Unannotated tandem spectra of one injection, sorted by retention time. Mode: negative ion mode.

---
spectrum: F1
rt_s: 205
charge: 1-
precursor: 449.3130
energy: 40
masses: [301.7863,62.0461,193.7692,144.9062,261.1739]
heights: [100,53,51,50,49]

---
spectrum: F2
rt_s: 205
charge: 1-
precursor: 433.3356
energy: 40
masses: [59.0127,283.2625,115.4289,236.3806,77.6340,208.0025,103.5677,68.4753,193.5150]
heights: [100,31,23,23,22,22,22,21,21]

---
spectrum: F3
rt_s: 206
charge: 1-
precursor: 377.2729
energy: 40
masses: [301.7870,72.7182,240.3449,91.2542,70.5293]
heights: [100,86,74,64,52]

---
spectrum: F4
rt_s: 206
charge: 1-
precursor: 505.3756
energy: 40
masses: [59.0125,445.3562,176.8388,62.0130]
heights: [100,8,6,5]

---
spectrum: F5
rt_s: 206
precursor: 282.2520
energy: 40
masses: [282.2521,94.0181,64.0070,55.9588,137.0325]
heights: [100,3,3,3,3]

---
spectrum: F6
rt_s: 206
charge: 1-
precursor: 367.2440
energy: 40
masses: [301.7903,175.3221,318.9566,94.3441,77.8151,117.6703,59.6693]
heights: [100,46,45,43,43,41,38]

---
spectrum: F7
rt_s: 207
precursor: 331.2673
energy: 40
masses: [331.2670,313.2585,295.2475,301.8025,127.0000]
heights: [100,22,19,15,8]

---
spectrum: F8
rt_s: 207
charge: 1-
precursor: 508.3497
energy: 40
masses: [61.9872,301.7966,340.3320,479.6870]
heights: [100,32,19,18]

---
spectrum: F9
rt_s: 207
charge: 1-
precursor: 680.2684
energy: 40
masses: [279.2709,341.2705,323.2585,680.2780,482.4956,377.1992,108.9062]
heights: [100,76,75,57,32,29,28]

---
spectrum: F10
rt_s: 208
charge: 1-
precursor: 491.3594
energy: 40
masses: [301.7869,336.4117,64.6060,355.8613,184.7245,76.3358]
heights: [100,62,59,58,56,53]

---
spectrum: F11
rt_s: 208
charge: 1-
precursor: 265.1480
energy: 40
masses: [96.9589,265.1480,235.1131]
heights: [100,92,5]

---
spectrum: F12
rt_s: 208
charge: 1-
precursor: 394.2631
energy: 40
masses: [61.9871,59.0127,301.7728,311.9863,328.1931,210.8197]
heights: [100,17,12,10,10,10]

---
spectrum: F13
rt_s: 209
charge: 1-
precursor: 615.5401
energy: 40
masses: [283.2640,301.7998,442.7039,152.1483,458.4646,79.9060,436.3372,275.9728,152.1326]
heights: [100,32,9,9,9,8,8,8,8]

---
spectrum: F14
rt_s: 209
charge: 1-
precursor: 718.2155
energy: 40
masses: [283.2644,608.2484,301.8002,61.9872,254.0032,301.7616,606.2134,232.9120]
heights: [100,80,18,14,8,8,8,7]

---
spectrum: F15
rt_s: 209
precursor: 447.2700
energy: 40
masses: [283.2642,59.0125,365.2704,141.0165,61.9872,162.9394]
heights: [100,85,82,28,20,17]

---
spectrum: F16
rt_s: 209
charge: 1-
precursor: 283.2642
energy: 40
masses: [283.2643,283.3383,283.3220,283.1689]
heights: [100,1,1,1]

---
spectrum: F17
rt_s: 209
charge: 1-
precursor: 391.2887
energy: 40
masses: [59.0126,301.7850,331.2647]
heights: [100,2,2]

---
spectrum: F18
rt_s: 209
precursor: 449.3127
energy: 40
masses: [301.7868,392.1331,374.4402,354.2021,329.6916]
heights: [100,42,40,37,36]

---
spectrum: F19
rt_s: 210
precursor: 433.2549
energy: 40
masses: [59.0126,283.2647,351.2511,301.7968,365.2667,141.1410,181.8349,126.9994,221.0723,192.1233,141.0585]
heights: [100,80,54,24,24,17,17,17,15,15,14]

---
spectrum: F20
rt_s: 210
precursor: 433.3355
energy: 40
masses: [59.0125,283.2641,351.2505,127.0002,301.7848,365.2673,341.8752,173.9918,332.8828]
heights: [100,83,42,29,29,15,13,13,12]

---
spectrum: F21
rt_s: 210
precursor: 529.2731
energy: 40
masses: [283.2649,59.0126,365.2674,301.7980,141.0159,282.9518,87.0728,256.8300,108.0388,186.0406]
heights: [100,86,70,40,39,33,30,27,27,26]

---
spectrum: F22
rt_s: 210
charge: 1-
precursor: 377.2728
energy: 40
masses: [246.3179,103.3262,115.9170,165.5510,69.5810,329.5075,141.9071,56.6494,104.8775,83.4138]
heights: [100,97,93,86,81,81,80,76,74,71]

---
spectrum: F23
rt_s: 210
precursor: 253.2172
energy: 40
masses: [253.2173,82.9247]
heights: [100,2]

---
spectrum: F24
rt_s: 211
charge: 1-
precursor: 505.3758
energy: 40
masses: [59.0126,445.3505,301.8051,394.9017,134.9667,95.8542,247.7569,198.8729]
heights: [100,8,7,5,5,4,4,4]

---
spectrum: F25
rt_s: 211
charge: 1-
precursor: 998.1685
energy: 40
masses: [409.1737,432.9533,165.1593,301.8019,177.2282]
heights: [100,84,78,77,74]

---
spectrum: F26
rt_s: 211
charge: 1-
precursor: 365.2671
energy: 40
masses: [283.2643,365.2688,59.0126,301.7812,339.2227,113.1324,177.1379]
heights: [100,22,20,5,3,3,3]

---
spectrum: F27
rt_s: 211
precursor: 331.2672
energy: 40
masses: [331.2671,313.2554,295.2454,76.9688,64.0340,258.8130]
heights: [100,14,10,7,6,6]

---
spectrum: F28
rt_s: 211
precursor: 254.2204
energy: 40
masses: [254.2211,81.0725]
heights: [100,10]

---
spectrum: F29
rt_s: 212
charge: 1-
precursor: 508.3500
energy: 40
masses: [61.9870,301.7849,456.4014,356.3352,63.0129,137.9858,179.9251,116.1535]
heights: [100,40,20,19,19,19,19,18]

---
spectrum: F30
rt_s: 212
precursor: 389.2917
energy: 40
masses: [59.0129,301.7981,71.2825,256.1466,141.7316,165.7895]
heights: [100,47,25,23,23,23]

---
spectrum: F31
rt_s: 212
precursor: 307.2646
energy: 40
masses: [307.2643,301.8013,125.9816,125.0511]
heights: [100,15,11,10]

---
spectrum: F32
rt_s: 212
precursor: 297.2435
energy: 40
masses: [297.2429,183.0114]
heights: [100,49]

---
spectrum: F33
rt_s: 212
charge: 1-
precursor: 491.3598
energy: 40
masses: [301.8102,301.7765,395.8915,205.8048,138.1709]
heights: [100,94,54,48,46]

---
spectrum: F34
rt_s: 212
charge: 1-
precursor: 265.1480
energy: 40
masses: [96.9589,265.1480,135.8160,51.1012,156.4037,54.1389,77.1345]
heights: [100,90,5,4,4,4,4]

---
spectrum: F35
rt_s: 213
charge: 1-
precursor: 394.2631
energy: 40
masses: [61.9871,59.0126,301.8006,250.9962,227.0581]
heights: [100,20,14,12,10]

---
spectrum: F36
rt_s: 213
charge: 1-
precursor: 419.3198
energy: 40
masses: [59.0128,301.7904,395.1932,334.7914,321.6574,145.9148]
heights: [100,32,30,28,27,22]

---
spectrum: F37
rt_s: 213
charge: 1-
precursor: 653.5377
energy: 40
masses: [59.0127,301.7690,234.1714,225.7948,108.9855,623.6641,651.0534]
heights: [100,43,41,39,37,35,33]

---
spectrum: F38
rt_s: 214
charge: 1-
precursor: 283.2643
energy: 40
masses: [283.2640]
heights: [100]

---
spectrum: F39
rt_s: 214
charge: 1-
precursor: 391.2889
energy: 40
masses: [59.0126,301.8014,331.2687]
heights: [100,2,2]

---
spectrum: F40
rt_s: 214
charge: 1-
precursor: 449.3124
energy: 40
masses: [301.7759,296.3626,358.3166,217.0042,76.0941]
heights: [100,77,73,72,67]

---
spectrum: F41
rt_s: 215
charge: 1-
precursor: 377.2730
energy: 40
masses: [301.7902,204.5600,121.3026,272.5661,127.4147,244.3502,63.8453,78.4267,136.3033]
heights: [100,62,62,55,52,50,50,47,47]

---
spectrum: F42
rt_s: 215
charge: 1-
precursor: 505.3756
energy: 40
masses: [59.0126,301.7981,86.0195,180.8377,197.7696,95.8864]
heights: [100,7,6,6,6,5]

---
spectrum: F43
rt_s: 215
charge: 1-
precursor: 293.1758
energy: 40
masses: [221.1545,293.1778,236.1053,220.1461,193.1588,192.1149,136.0885,96.9592,249.1860,274.8837]
heights: [100,67,65,58,55,34,33,25,24,7]

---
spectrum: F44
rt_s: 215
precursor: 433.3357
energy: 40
masses: [59.0126,283.2675,368.9586,107.9404,301.8081,124.9462,159.0960,289.0578,259.2639]
heights: [100,32,27,23,22,22,21,21,19]

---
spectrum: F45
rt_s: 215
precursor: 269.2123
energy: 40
masses: [269.2124,59.0127,88.0327,63.9424]
heights: [100,21,14,13]

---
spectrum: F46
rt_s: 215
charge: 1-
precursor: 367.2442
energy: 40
masses: [301.8078,59.0127,123.0093,127.0255,127.0141,87.0864,69.0501]
heights: [100,78,62,62,58,58,55]

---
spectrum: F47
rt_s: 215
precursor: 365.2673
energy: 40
masses: [283.2653,59.0129,365.2661,301.7860,330.7124,53.0795]
heights: [100,28,26,13,11,9]

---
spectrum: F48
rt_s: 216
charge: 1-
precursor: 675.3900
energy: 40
masses: [61.9871,432.4437,188.9815,94.0107,64.9693]
heights: [100,12,9,9,9]

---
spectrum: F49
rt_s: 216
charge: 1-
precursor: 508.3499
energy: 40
masses: [61.9871,301.7770,301.8109,353.0716,316.0525,59.0125,77.0071]
heights: [100,30,24,15,14,14,14]

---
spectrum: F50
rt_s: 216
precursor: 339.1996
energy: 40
masses: [339.2004,183.0114,87.1145,119.0204]
heights: [100,32,8,7]

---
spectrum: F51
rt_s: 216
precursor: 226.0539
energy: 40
masses: [57.0332,156.0118,226.0530,184.0440,141.0010,61.9872,109.0458]
heights: [100,59,55,35,28,11,11]

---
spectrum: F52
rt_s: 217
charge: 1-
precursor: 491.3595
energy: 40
masses: [301.7848,66.9484,216.2707,405.2514,440.7242,148.1848,199.7832,246.2441,59.0411,68.9247]
heights: [100,59,57,56,56,55,53,51,48,46]

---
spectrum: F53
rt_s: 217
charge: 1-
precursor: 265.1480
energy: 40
masses: [96.9591,265.1475,236.2363]
heights: [100,97,5]

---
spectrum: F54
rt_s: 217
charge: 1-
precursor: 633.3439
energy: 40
masses: [61.9871,301.7971,461.4062,109.9922,440.1484,546.5419,77.9820]
heights: [100,26,17,15,14,14,13]

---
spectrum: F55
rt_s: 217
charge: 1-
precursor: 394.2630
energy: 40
masses: [61.9871,301.7834,59.0127,130.0069,225.9028,50.0410]
heights: [100,38,17,14,14,11]

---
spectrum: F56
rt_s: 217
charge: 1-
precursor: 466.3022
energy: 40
masses: [61.9872,301.8024,71.0515,320.1258]
heights: [100,66,54,46]

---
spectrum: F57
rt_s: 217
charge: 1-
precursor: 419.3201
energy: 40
masses: [59.0127,301.7946,255.2325,181.8749,59.0096]
heights: [100,48,29,25,25]

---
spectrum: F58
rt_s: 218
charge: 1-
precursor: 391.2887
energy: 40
masses: [59.0125,331.2686,301.7778,301.8126]
heights: [100,2,2,1]

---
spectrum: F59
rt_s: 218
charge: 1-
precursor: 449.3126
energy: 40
masses: [301.7911,192.1521,317.0321,64.9710]
heights: [100,74,64,61]

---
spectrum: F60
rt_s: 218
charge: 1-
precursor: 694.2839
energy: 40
masses: [293.2857,301.7829,337.2765,355.2846,360.3299,335.0507,374.9102]
heights: [100,61,57,51,38,35,30]

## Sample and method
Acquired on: Thermo Q Exactive HF hybrid Orbitrap
Sample: run type: blank
Title: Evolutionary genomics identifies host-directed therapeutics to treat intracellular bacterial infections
